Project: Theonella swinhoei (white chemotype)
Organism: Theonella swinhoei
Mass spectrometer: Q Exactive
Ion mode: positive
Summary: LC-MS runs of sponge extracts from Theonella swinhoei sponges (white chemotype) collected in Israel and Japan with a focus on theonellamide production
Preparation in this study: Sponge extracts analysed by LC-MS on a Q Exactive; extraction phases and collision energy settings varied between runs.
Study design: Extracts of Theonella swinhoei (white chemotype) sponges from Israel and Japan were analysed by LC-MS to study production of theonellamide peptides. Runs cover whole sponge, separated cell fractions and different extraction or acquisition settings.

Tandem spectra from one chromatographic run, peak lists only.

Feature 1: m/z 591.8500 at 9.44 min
Tall: [209.0956]
Medium: [181.1006]
Short: [166.0773, 210.0992, 165.0694, 214.0045, 226.1214]

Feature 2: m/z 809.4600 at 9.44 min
Tall: [635.3519]
Medium: [209.0957, 636.3550, 181.1010]
Short: [791.4551, 609.3687, 120.0809, 226.1234, 792.4420, 166.0773, 194.0720, 592.4655, 210.0998]

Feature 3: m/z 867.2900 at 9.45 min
Tall: [209.0957]
Medium: [181.1008, 166.0774, 210.0990]
Short: [165.0695, 226.1221, 194.0723, 120.0808, 182.1042, 191.0851, 219.0909, 167.0811, 184.1119]

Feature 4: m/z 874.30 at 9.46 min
Tall: [209.0957]
Medium: [181.1008, 166.0774, 210.0991]
Short: [165.0696, 226.1221, 194.0722, 191.0849, 182.1042, 219.0912, 167.0810]

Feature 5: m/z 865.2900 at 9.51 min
Tall: [209.0958]
Medium: [181.1009, 166.0775]
Short: [165.0697, 226.1222, 210.0992, 194.0724, 191.0855, 120.0809, 219.0915, 182.1043, 184.1118]

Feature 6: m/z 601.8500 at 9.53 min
Tall: [209.0958]
Medium: [181.1010, 210.0996, 226.1223, 166.0776]

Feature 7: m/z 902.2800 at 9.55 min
Tall: [812.2476, 790.2346, 812.7485, 790.7340, 821.2531, 781.2296, 811.7490, 811.2475, 789.7362, 789.2359]
Medium: [821.7531, 803.2425, 803.7421, 781.7289, 813.2498, 780.7314, 820.2518, 780.2299, 820.7540, 209.0958, 802.7428, 775.7345, 791.2349, 766.7290, 802.2441, 804.2423, 775.2332, 766.2270]

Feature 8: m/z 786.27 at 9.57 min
Tall: [209.0958]
Medium: [181.1009, 166.0775, 210.0991]
Short: [226.1222, 165.0696, 194.0723, 120.0809, 182.1044, 191.0851, 219.0912, 167.0811, 184.1118, 201.0980]

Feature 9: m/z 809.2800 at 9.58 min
Tall: [209.0958]
Medium: [181.1009]
Short: [226.1223, 166.0775, 210.0992, 165.0696, 120.0809, 194.0723, 191.0852, 182.1043, 219.0913, 184.1117]

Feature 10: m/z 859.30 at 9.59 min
Tall: [209.0957]
Medium: [181.1008, 166.0775, 210.0991, 165.0695]
Short: [226.1219, 194.0720, 120.0808, 182.1044, 191.0850, 219.0910, 184.1119, 227.1257, 179.0851]

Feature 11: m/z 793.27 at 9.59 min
Tall: [209.0958]
Medium: [181.1009, 166.0775, 210.0991]
Short: [226.1222, 165.0696, 194.0723, 182.1044, 191.0852, 120.0809, 219.0912, 167.0810, 227.1254, 184.1119]

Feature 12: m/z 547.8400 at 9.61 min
Tall: [209.0958, 120.0809, 181.1010]
Medium: [167.0853, 166.0776, 214.0045, 212.0067, 210.0992]
Short: [165.0698, 226.1223, 194.0725, 182.1044, 121.0843, 191.0853]

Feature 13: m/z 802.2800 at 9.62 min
Tall: [209.0958]
Medium: [181.1010, 210.0992, 166.0775, 226.1223]
Short: [165.0696, 194.0724, 201.0979, 120.0809, 182.1045, 191.0852, 219.0909, 227.1258, 214.0044, 184.1120, 167.0811]

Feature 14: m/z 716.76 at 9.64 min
Tall: [280.1301, 308.1251]
Medium: [182.1537, 165.1384, 193.1335]
Short: [281.1326, 435.1353, 221.1281, 434.1349, 309.1288, 210.1475, 407.1929, 151.1232, 195.1498, 185.0981, 379.1999, 575.5038, 183.1573, 504.6719, 167.1543, 239.1391, 115.0867, 214.1549]

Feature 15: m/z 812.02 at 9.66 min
Tall: [209.0958]
Medium: [181.1009, 226.1224, 210.0993]
Short: [166.0775, 120.0809, 165.0696, 194.0723, 182.1046, 803.7599, 804.2648, 191.0855, 184.1116, 803.2560, 725.2205, 227.1262, 219.0915, 795.2570, 726.2195, 375.1636]

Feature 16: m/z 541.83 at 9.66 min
Tall: [209.0958, 120.0809]
Medium: [181.1008, 166.0774, 167.0852, 496.3531]
Short: [210.0989, 214.0046, 165.0696, 212.0065, 497.3571, 182.1036, 226.1220, 479.3501, 194.0730, 133.0864, 121.0842, 191.0862, 185.0985, 230.0943, 184.0748, 158.0422, 212.2164]

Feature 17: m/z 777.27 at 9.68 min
Tall: [209.0957]
Medium: [181.1009, 166.0774]
Short: [210.0990, 226.1223, 194.0724, 165.0697, 120.0809, 191.0852, 182.1041, 219.0914, 167.0816, 184.1118]

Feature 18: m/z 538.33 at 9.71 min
Tall: [494.3403]
Medium: [185.0979, 495.3435]
Short: [435.2674, 186.1056, 538.3291, 309.2411, 127.0324, 89.0602, 436.2692, 184.0734]

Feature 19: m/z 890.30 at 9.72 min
Tall: [209.0957, 223.1114, 212.0065]
Medium: [689.7112, 214.0047, 181.1009, 224.1084, 680.7101, 689.2176, 225.0909, 698.2229, 165.0695, 703.7173, 681.2068, 242.1176, 680.2057, 679.7108, 698.7137, 706.7302, 712.2238]
Short: [702.7102, 166.0773, 694.6985, 666.2067, 318.1440, 697.7177, 675.2134, 670.7100]

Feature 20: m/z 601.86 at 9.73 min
Tall: [341.3045, 209.0958]
Medium: [181.1008, 342.3081, 210.0994, 167.0854]
Short: [166.0775]

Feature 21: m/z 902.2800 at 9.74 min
Tall: [812.2471, 790.2343, 812.7478, 781.2285, 790.7345]
Medium: [789.7359, 811.7480, 811.2472, 803.2415, 789.2350, 821.2520, 821.7538, 781.7294, 803.7403, 780.7307, 813.2473, 820.7538, 802.7421, 780.2311, 820.2537, 791.2347, 802.2422, 766.7285, 766.2255, 775.2336, 799.2415, 804.2437, 775.7369]

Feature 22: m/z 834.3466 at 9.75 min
Tall: [209.0957]
Medium: [181.1011, 210.0991, 166.0778]
Short: [226.1226, 165.0698, 120.0807, 194.0719, 182.1043, 191.0851, 718.2259, 547.2247, 627.6705, 134.0967, 350.1445, 237.1835, 374.0630, 412.2027]

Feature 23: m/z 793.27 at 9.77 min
Tall: [209.0957]
Medium: [181.1008, 210.0991, 166.0774]
Short: [226.1221, 165.0695, 194.0723, 182.1041, 191.0850, 219.0910, 120.0809, 167.0809, 179.0854]

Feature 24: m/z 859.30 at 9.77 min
Tall: [209.0957]
Medium: [181.1009, 166.0775, 210.0994, 201.0978]
Short: [226.1230, 165.0697, 194.0721, 120.0807, 182.1046, 191.0854, 167.0812, 175.1184]

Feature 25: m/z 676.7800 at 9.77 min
Tall: [200.1641]
Medium: [228.1590, 435.1353, 165.1382, 434.1369]
Short: [201.1673, 193.1331, 167.1536, 505.6711, 115.0868, 185.0974, 214.1545, 221.1283, 229.1622, 186.1056, 506.1740, 195.1490, 504.6726, 532.6968, 327.2265, 656.1110, 184.0907]

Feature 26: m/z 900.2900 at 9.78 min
Tall: [243.0565, 811.2463, 789.2338]
Medium: [780.2297, 820.2536, 245.0535, 802.2419, 811.7506, 260.0828, 789.7340, 244.0603, 780.7266]
Short: [765.7322, 820.7551, 802.7432, 798.2393, 774.7373, 765.2291, 793.2363, 774.2294, 165.0700, 180.0930, 752.7316, 771.2211, 179.0849, 208.0876, 209.0959, 262.0798]

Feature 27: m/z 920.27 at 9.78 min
Tall: [812.2471, 209.0957, 803.2553, 790.2363, 821.2538, 811.2482, 804.2632, 812.7473, 811.7488]
Medium: [803.7567, 790.7303, 789.7371, 821.7528, 820.7532, 804.7616, 820.2478, 781.2302, 789.2360, 780.7343, 781.7252, 726.2197, 822.2568, 802.2391, 802.7474, 725.2168, 226.1220, 775.2263, 780.2297]

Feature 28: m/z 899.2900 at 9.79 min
Tall: [243.0567]
Medium: [260.0832]
Short: [245.0536, 244.0595, 180.0939, 165.0698, 215.0617, 179.0856, 209.0961, 208.0878, 218.0729, 780.2229, 789.2386]

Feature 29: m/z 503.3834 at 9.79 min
Tall: [503.3835, 129.1023]
Medium: [147.1127, 84.0813, 130.0861]
Short: [313.2725, 485.3736, 486.3698, 92.1067, 73.0291, 130.1052, 445.2703, 89.0600, 86.0967, 133.0862, 85.0840, 467.3621]

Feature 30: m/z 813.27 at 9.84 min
Tall: [209.0959]
Medium: [226.1226, 181.1013, 210.0994]
Short: [166.0773, 165.0695, 120.0806, 804.2591, 772.2641, 184.1125, 194.0729, 182.1031, 201.0989, 333.3264, 279.3025, 219.1394, 165.1030]
